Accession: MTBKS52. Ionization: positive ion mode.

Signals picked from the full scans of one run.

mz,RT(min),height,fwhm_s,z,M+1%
141.003,11.91,1.7e1,6,-,-
528.422,11.91,3.2e1,5,-,-
100.013,11.91,1.3e1,6,-,-
153.953,11.91,5.1e0,6,-,-
111.521,11.92,3.4e1,11,-,-
145.958,11.92,1.8e1,3,-,-
498.406,11.92,1.7e1,5,-,-
261.222,11.92,8.1e0,2,-,-
291.258,11.93,2.3e1,14,-,-
178.996,11.93,7.7e0,4,-,-
269.215,11.95,5.1e0,3,-,-
528.411,11.96,2.2e1,11,-,-
367.335,11.96,1.3e1,5,-,-
445.316,11.97,3.6e1,8,-,-
468.402,11.97,2.2e1,4,-,-
396.338,11.97,4.6e1,4,-,-
241.888,11.97,1.6e1,11,-,-
424.365,11.98,3.7e1,5,-,-
358.279,11.98,2.4e1,5,-,-
397.345,11.98,2.1e1,3,-,-
416.300,11.98,6.1e0,6,-,-
598.316,11.99,8.1e0,3,-,-
101.078,11.99,5.1e0,4,-,-
112.523,12.00,1.5e1,8,-,-
114.018,12.00,7.1e0,5,-,-
100.962,12.00,5.1e0,4,-,-
184.986,12.01,3.0e1,5,-,-
507.268,12.01,1.2e1,5,-,-
597.288,12.01,1.2e1,5,-,-
258.897,12.02,7.1e0,3,-,-
113.964,12.02,4.0e1,8,-,-
145.958,12.02,1.4e1,6,-,-
158.969,12.03,3.1e1,6,-,-
277.182,12.03,1.5e1,2,-,-
130.968,12.03,1.3e1,6,-,-
126.968,12.03,6.1e0,6,-,-
542.434,12.04,1.0e1,3,-,-
158.002,12.04,8.5e0,8,-,-
186.979,12.05,1.7e1,3,-,-
424.357,12.06,2.5e1,4,-,-
243.894,12.06,1.5e1,5,-,-
440.358,12.07,3.8e1,5,-,-
313.236,12.07,2.6e1,10,-,-
223.995,12.07,1.2e1,5,-,-
371.277,12.08,1.9e1,3,-,-
113.020,12.08,1.7e1,13,-,-
328.276,12.08,4.1e0,4,-,-
130.971,12.08,1.2e1,5,-,-
124.962,12.08,7.6e0,4,-,-
226.955,12.08,6.1e0,4,-,-
469.398,12.09,1.1e1,4,-,-
155.001,12.10,1.2e1,3,-,-
260.888,12.10,6.1e0,4,-,-
322.308,12.11,1.3e1,4,-,-
102.094,12.12,1.2e1,6,-,-
410.350,12.13,2.8e1,2,-,-
112.520,12.13,2.1e1,15,-,-
533.368,12.13,1.2e1,3,-,-
467.372,12.13,9.1e0,4,-,-
380.335,12.13,4.5e1,5,-,-
262.143,12.13,7.1e0,5,-,-
143.963,12.14,3.1e1,8,-,-
424.366,12.14,2.5e1,3,-,-
165.986,12.14,1.1e1,4,-,-
337.287,12.14,1.0e1,3,-,-
102.127,12.14,7.1e0,2,-,-
440.365,12.15,3.7e1,4,-,-
379.311,12.15,3.5e1,8,-,-
124.958,12.15,5.1e0,3,-,-
415.307,12.16,2.3e1,4,-,-
459.353,12.16,1.3e1,3,-,-
449.285,12.16,1.0e1,4,-,-
140.999,12.17,3.0e1,8,-,-
158.968,12.18,3.3e1,5,-,-
115.970,12.18,2.3e1,13,-,-
366.327,12.19,3.6e1,6,-,-
100.015,12.19,1.6e1,8,-,-
112.962,12.19,1.1e1,5,-,-
473.363,12.19,5.1e0,5,-,-
100.015,12.20,1.6e1,8,-,-
395.362,12.20,4.1e0,4,-,-
184.990,12.21,4.5e1,36,-,-
277.186,12.21,1.5e1,7,-,-
142.997,12.21,9.1e0,5,-,-
523.361,12.22,1.1e1,3,-,-
160.986,12.22,4.1e0,5,-,-
115.967,12.23,2.1e1,4,-,-
153.966,12.23,1.2e1,6,-,-
137.975,12.23,1.0e1,8,-,-
101.511,12.23,8.1e0,14,-,-
114.970,12.23,4.4e0,6,-,-
151.981,12.23,4.1e0,3,-,-
139.994,12.24,4.3e1,5,-,-
205.205,12.24,1.1e1,2,-,-
144.986,12.24,9.1e0,6,-,-
454.295,12.24,2.7e1,3,-,-
145.958,12.24,1.8e1,12,-,-
130.971,12.24,1.2e1,6,-,-
117.962,12.24,1.0e1,5,-,-
156.995,12.25,1.0e1,6,-,-
110.520,12.25,5.1e0,6,-,-
522.367,12.26,2.8e1,3,-,-
143.965,12.27,3.3e1,5,-,-
278.192,12.27,4.1e0,3,-,-
101.075,12.28,1.4e1,7,-,-
125.966,12.28,6.1e0,7,-,-
433.247,12.29,1.1e1,2,-,-
245.882,12.29,7.1e0,4,-,-
101.505,12.29,7.1e0,5,-,-
335.268,12.29,1.7e1,3,-,-
110.021,12.30,3.0e1,51,-,-
113.969,12.31,3.7e1,21,-,-
128.957,12.31,1.7e1,4,-,-
394.358,12.31,1.1e1,3,-,-
144.993,12.31,7.7e0,5,-,-
224.999,12.33,6.1e0,8,-,-
405.266,12.33,5.1e0,5,-,-
112.520,12.34,2.3e1,13,-,-
114.019,12.35,1.0e1,4,-,-
128.953,12.35,1.9e1,4,-,-
171.143,12.36,4.1e0,6,-,-
480.321,12.37,8.1e0,5,-,-
102.509,12.37,7.1e0,5,-,-
142.989,12.38,1.5e1,5,-,-
101.509,12.38,1.1e1,7,-,-
117.966,12.38,1.1e1,5,-,-
143.960,12.39,3.3e1,4,-,-
130.967,12.39,1.3e1,7,-,-
156.981,12.39,8.1e0,4,-,-
108.964,12.39,5.1e0,6,-,-
158.968,12.40,3.0e1,9,-,-
186.986,12.40,2.2e1,5,-,-
100.014,12.40,1.3e1,5,-,-
144.992,12.40,8.1e0,5,-,-
102.034,12.40,6.1e0,8,-,-
128.957,12.41,1.9e1,8,-,-
113.966,12.41,3.1e1,6,-,-
186.990,12.41,1.9e1,4,-,-
153.967,12.41,1.1e1,5,-,-
165.991,12.42,2.0e1,5,-,-
244.897,12.42,7.1e0,4,-,-
110.517,12.44,5.1e0,9,-,-
340.363,12.45,1.1e1,9,-,-
100.017,12.45,1.0e1,3,-,-
185.987,12.45,8.1e0,10,-,-
125.974,12.45,6.6e0,8,-,-
149.959,12.45,6.1e0,3,-,-
113.970,12.46,3.6e1,5,-,-
102.092,12.46,1.2e1,8,-,-
256.921,12.47,9.1e0,3,-,-
178.992,12.47,8.8e0,4,-,-
101.014,12.48,6.1e0,5,-,-
223.997,12.49,1.9e1,6,-,-
523.357,12.49,1.7e1,4,-,-
125.968,12.49,1.2e1,6,-,-
115.969,12.51,2.8e1,5,-,-
159.004,12.51,4.3e0,3,-,-
149.031,12.51,2.7e1,6,-,-
140.968,12.51,1.2e1,4,-,-
195.998,12.51,6.9e0,6,-,-
124.970,12.51,5.3e0,5,-,-
241.891,12.53,1.8e1,6,-,-
144.986,12.53,1.1e1,4,-,-
117.961,12.53,1.0e1,4,-,-
158.007,12.53,8.1e0,5,-,-
163.993,12.53,6.1e0,4,-,-
101.511,12.54,8.1e0,5,-,-
495.400,12.54,7.1e0,4,-,-
128.951,12.55,1.0e1,2,-,-
137.970,12.56,1.5e1,8,-,-
557.438,12.56,8.1e0,3,-,-
512.414,12.57,2.0e1,4,-,-
167.989,12.57,4.1e0,5,-,-
100.014,12.58,1.5e1,9,-,-
153.965,12.58,8.1e0,5,-,-
110.524,12.58,7.1e0,6,-,-
113.017,12.59,2.3e1,8,-,-
101.073,12.59,1.5e1,5,-,-
117.966,12.59,1.3e1,8,-,-
183.957,12.59,5.1e0,4,-,-
143.962,12.60,3.5e1,7,-,-
178.988,12.60,6.6e0,4,-,-
140.996,12.61,2.2e1,7,-,-
335.255,12.61,9.4e0,3,-,-
112.959,12.61,5.1e0,9,-,-
223.994,12.62,2.0e1,5,-,-
151.987,12.62,4.1e0,7,-,-
245.888,12.62,9.6e0,5,-,-
101.014,12.62,7.1e0,6,-,-
213.895,12.62,6.1e0,4,-,-
205.087,12.62,5.4e0,3,-,-
117.960,12.63,1.2e1,3,-,-
143.965,12.64,4.0e1,16,-,-
473.353,12.64,1.7e1,9,-,-
110.519,12.64,6.1e0,7,-,-
149.026,12.65,2.6e1,12,-,-
165.991,12.66,1.9e1,15,-,-
142.996,12.66,1.1e1,8,-,-
158.966,12.67,2.9e1,12,-,-
407.342,12.67,1.6e1,5,-,-
201.012,12.67,1.0e1,6,-,-
113.966,12.68,3.3e1,16,-,-
517.382,12.68,1.0e1,8,-,-
109.971,12.68,5.1e0,3,-,-
140.996,12.69,3.1e1,9,-,-
338.283,12.72,1.4e1,3,-,-
130.970,12.72,1.0e1,7,-,-
145.957,12.73,2.3e1,13,-,-
144.991,12.73,1.2e1,7,-,-
101.070,12.73,1.2e1,2,-,-
313.915,12.73,9.1e0,6,-,-
111.982,12.73,7.1e0,5,-,-
126.974,12.73,6.1e0,4,-,-
138.980,12.73,1.8e1,5,-,-
424.357,12.76,1.3e1,6,-,-
154.967,12.76,1.1e1,5,-,-
113.015,12.77,2.8e1,9,-,-
452.377,12.78,1.0e1,4,-,-
158.967,12.79,2.3e1,10,-,-
223.993,12.79,1.8e1,8,-,-
340.367,12.79,8.1e0,5,-,-
101.963,12.79,6.1e0,4,-,-
254.920,12.79,6.1e0,3,-,-
141.002,12.80,2.8e1,8,-,-
115.967,12.80,2.7e1,10,-,-
407.338,12.80,2.0e1,5,-,-
223.998,12.80,1.5e1,10,-,-
137.965,12.80,1.2e1,8,-,-
284.914,12.80,1.0e1,3,-,-
149.027,12.81,1.0e1,4,-,-
243.891,12.82,2.6e1,5,-,-
241.885,12.82,2.0e1,8,-,-
100.012,12.82,1.4e1,7,-,-
256.915,12.83,1.2e1,4,-,-
156.996,12.83,7.1e0,3,-,-
517.373,12.83,6.1e0,4,-,-
563.209,12.83,6.1e0,5,-,-
102.509,12.84,5.1e0,8,-,-
112.517,12.84,2.0e1,5,-,-
313.919,12.84,1.1e1,5,-,-
394.348,12.84,8.1e0,5,-,-
101.507,12.85,1.2e1,5,-,-
429.320,12.86,2.6e1,4,-,-
117.962,12.86,1.3e1,5,-,-
128.953,12.88,1.7e1,6,-,-
102.094,12.88,1.0e1,15,-,-
108.965,12.88,5.1e0,7,-,-
155.977,12.89,8.1e0,4,-,-
109.973,12.89,6.1e0,4,-,-
107.072,12.89,6.1e0,5,-,-
293.879,12.89,5.1e0,2,-,-
565.236,12.89,5.1e0,3,-,-
101.072,12.90,1.1e1,5,-,-
185.989,12.90,8.1e0,9,-,-
151.982,12.90,5.5e0,3,-,-
110.526,12.91,4.5e0,6,-,-
429.314,12.92,3.1e1,3,-,-
100.014,12.92,1.8e1,18,-,-
114.020,12.92,1.0e1,5,-,-
408.371,12.93,1.2e1,5,-,-
137.969,12.94,1.4e1,5,-,-
112.970,12.94,1.0e1,4,-,-
313.912,12.95,1.1e1,10,-,-
160.984,12.95,6.1e0,5,-,-
110.022,12.95,2.7e1,4,-,-
149.950,12.95,6.1e0,5,-,-
113.969,12.96,3.3e1,10,-,-
110.020,12.96,2.8e1,32,-,-
149.026,12.98,1.2e1,8,-,-
102.127,12.98,7.2e0,8,-,-
115.968,12.99,3.0e1,5,-,-
113.018,12.99,2.8e1,19,-,-
130.979,12.99,5.1e0,4,-,-
242.896,12.99,4.1e0,5,-,-
125.970,13.00,1.1e1,6,-,-
153.960,13.00,9.1e0,8,-,-
154.993,13.01,1.9e1,3,-,-
158.968,13.03,2.3e1,6,-,-
165.988,13.03,1.8e1,12,-,-
107.071,13.03,5.1e0,4,-,-
184.987,13.06,4.1e1,6,-,-
178.997,13.06,8.1e0,6,-,-
141.963,13.06,4.4e1,4,-,-
130.975,13.06,5.1e0,6,-,-
182.970,13.07,3.0e1,9,-,-
115.971,13.07,2.4e1,5,-,-
102.506,13.07,5.1e0,8,-,-
101.009,13.08,1.3e1,7,-,-
158.004,13.08,1.0e1,9,-,-
100.960,13.09,6.1e0,3,-,-
243.891,13.10,3.4e1,6,-,-
509.284,13.10,1.1e1,3,-,-
102.099,13.10,7.1e0,6,-,-
124.958,13.10,5.1e0,3,-,-
182.194,13.11,6.1e0,4,-,-
111.983,13.12,1.0e1,5,-,-
114.021,13.12,6.1e0,4,-,-
141.470,13.12,4.1e0,3,-,-
102.033,13.12,4.1e0,3,-,-
160.981,13.12,5.1e0,5,-,-
117.963,13.13,1.1e1,4,-,-
102.134,13.13,9.1e0,5,-,-
223.993,13.14,1.9e1,11,-,-
101.963,13.14,5.1e0,9,-,-
128.957,13.15,1.2e1,3,-,-
156.991,13.15,1.0e1,6,-,-
108.965,13.15,6.1e0,3,-,-
151.977,13.15,4.1e0,5,-,-
165.991,13.16,1.7e1,10,-,-
125.969,13.16,1.0e1,6,-,-
526.443,13.17,1.1e1,5,-,-
126.970,13.17,7.1e0,7,-,-
313.905,13.17,8.7e0,4,-,-
100.961,13.18,6.1e0,3,-,-
115.970,13.19,3.2e1,8,-,-
201.005,13.19,6.1e0,4,-,-
171.155,13.19,6.1e0,7,-,-
141.001,13.21,3.1e1,10,-,-
117.971,13.21,1.1e1,6,-,-
149.028,13.21,8.3e0,6,-,-
165.986,13.23,1.9e1,4,-,-
125.965,13.23,6.1e0,3,-,-
158.971,13.23,2.0e1,6,-,-
100.010,13.25,1.5e1,6,-,-
295.916,13.26,6.1e0,3,-,-
102.134,13.27,7.1e0,3,-,-
578.188,13.28,5.4e0,4,-,-
141.961,13.28,3.8e1,7,-,-
110.019,13.28,2.8e1,8,-,-
165.993,13.28,2.0e1,9,-,-
137.970,13.28,1.0e1,4,-,-
126.966,13.28,7.1e0,8,-,-
114.018,13.28,7.1e0,2,-,-
579.182,13.28,4.1e0,6,-,-
541.179,13.29,9.4e0,4,-,-
101.008,13.31,8.1e0,5,-,-
140.475,13.31,4.1e0,5,-,-
145.960,13.32,2.3e1,24,-,-
111.115,13.32,6.1e0,3,-,-
578.221,13.32,5.1e0,4,-,-
447.254,13.33,3.5e1,4,-,-
291.612,13.33,1.4e1,2,-,-
452.392,13.33,4.1e0,3,-,-
113.017,13.34,2.8e1,11,-,-
685.134,13.34,6.1e0,3,-,-
100.014,13.35,2.4e1,10,-,-
484.287,13.35,1.3e1,2,-,-
117.964,13.35,9.1e0,4,-,-
114.018,13.35,8.1e0,5,-,-
263.241,13.35,5.1e0,3,-,-
539.196,13.36,3.3e1,6,-,-
110.022,13.36,2.7e1,11,-,-
125.971,13.36,7.3e0,5,-,-
112.192,13.36,4.1e0,5,-,-
443.340,13.37,1.3e1,5,-,-
541.199,13.38,1.9e1,5,-,-
304.973,13.38,9.3e0,5,-,-
156.996,13.38,6.1e0,3,-,-
113.517,13.38,5.1e0,6,-,-
111.906,13.38,4.1e0,4,-,-
483.278,13.41,2.8e1,9,-,-
337.278,13.42,2.7e1,5,-,-
541.180,13.42,1.4e1,4,-,-
101.011,13.42,1.2e1,4,-,-
487.365,13.42,1.1e1,5,-,-
540.188,13.42,1.0e1,3,-,-
186.988,13.44,3.1e1,7,-,-
241.887,13.44,2.2e1,6,-,-
482.408,13.45,9.1e0,8,-,-
182.967,13.45,4.3e1,5,-,-
505.260,13.45,2.1e1,6,-,-
144.988,13.45,1.2e1,7,-,-
137.968,13.45,1.1e1,8,-,-
243.889,13.46,4.1e1,5,-,-
539.190,13.46,3.0e1,7,-,-
158.963,13.46,1.7e1,4,-,-
102.133,13.46,1.1e1,4,-,-
165.994,13.47,2.0e1,5,-,-
159.969,13.48,7.1e0,3,-,-
113.969,13.50,2.4e1,11,-,-
143.965,13.50,4.5e1,6,-,-
153.971,13.50,7.6e0,5,-,-
101.075,13.51,1.3e1,3,-,-
125.972,13.51,1.3e1,4,-,-
526.439,13.52,7.9e0,5,-,-
143.001,13.53,1.3e1,5,-,-
144.988,13.53,1.1e1,5,-,-
114.017,13.54,9.7e0,3,-,-
101.005,13.55,7.1e0,4,-,-
145.964,13.56,1.8e1,5,-,-
165.989,13.56,1.5e1,4,-,-
487.366,13.56,9.5e0,4,-,-
447.250,13.56,3.1e1,6,-,-
241.889,13.56,3.1e1,5,-,-
483.271,13.56,2.0e1,13,-,-
141.956,13.57,3.6e1,3,-,-
110.021,13.57,2.6e1,14,-,-
101.512,13.57,1.0e1,9,-,-
110.978,13.57,6.6e0,4,-,-
270.103,13.58,1.6e1,6,-,-
